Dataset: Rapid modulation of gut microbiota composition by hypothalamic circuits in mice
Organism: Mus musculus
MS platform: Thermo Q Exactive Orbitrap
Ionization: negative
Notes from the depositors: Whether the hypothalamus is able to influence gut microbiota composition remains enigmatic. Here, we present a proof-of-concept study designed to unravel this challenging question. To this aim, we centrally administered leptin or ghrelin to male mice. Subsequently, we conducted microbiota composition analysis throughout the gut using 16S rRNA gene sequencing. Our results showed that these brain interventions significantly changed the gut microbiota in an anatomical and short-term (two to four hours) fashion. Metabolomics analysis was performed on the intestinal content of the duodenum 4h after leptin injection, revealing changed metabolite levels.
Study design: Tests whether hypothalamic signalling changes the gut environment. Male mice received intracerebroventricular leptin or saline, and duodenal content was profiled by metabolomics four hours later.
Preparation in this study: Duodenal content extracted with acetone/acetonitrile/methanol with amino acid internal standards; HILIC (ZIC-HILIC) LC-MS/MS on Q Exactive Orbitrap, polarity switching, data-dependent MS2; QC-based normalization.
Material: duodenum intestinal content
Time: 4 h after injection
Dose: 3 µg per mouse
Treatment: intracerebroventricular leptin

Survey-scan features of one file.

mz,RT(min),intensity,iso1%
227.141,22.48,2.8e4,-
190.929,22.54,6.5e5,-
265.950,22.54,6.2e4,-
82.947,22.54,5.6e4,-
170.885,22.54,5.5e4,-
137.047,22.54,4.6e4,-
144.046,22.54,3.6e4,-
216.885,22.54,3.5e4,-
401.292,22.59,4.5e4,-
197.068,22.64,7.3e4,-
780.507,22.64,3.8e4,-
214.954,22.64,3.5e4,-
302.942,22.64,3.1e4,-
84.944,22.70,4.7e4,-
159.966,22.70,4.3e4,-
188.859,22.70,3.5e4,-
209.920,22.70,3.2e4,-
146.940,22.75,2.0e5,-
187.853,22.81,6.5e4,-
173.094,22.81,4.9e4,-
189.871,22.81,3.7e4,-
228.065,22.81,3.0e4,-
91.028,22.86,4.8e5,-
275.906,22.86,7.4e4,-
142.983,22.86,7.2e4,-
75.009,22.91,5.2e5,-
178.921,22.91,5.4e4,-
185.057,22.91,5.0e4,-
141.032,22.91,4.9e4,-
243.062,22.91,4.3e4,-
172.942,22.91,3.8e4,-
131.047,22.91,3.7e4,-
91.015,22.97,1.2e5,-
316.921,22.97,6.5e4,-
94.012,23.07,6.6e4,-
221.903,23.07,3.2e4,-
132.068,23.13,6.2e4,-
118.905,23.13,5.4e4,-
186.865,23.13,5.4e4,-
248.887,23.13,5.2e4,-
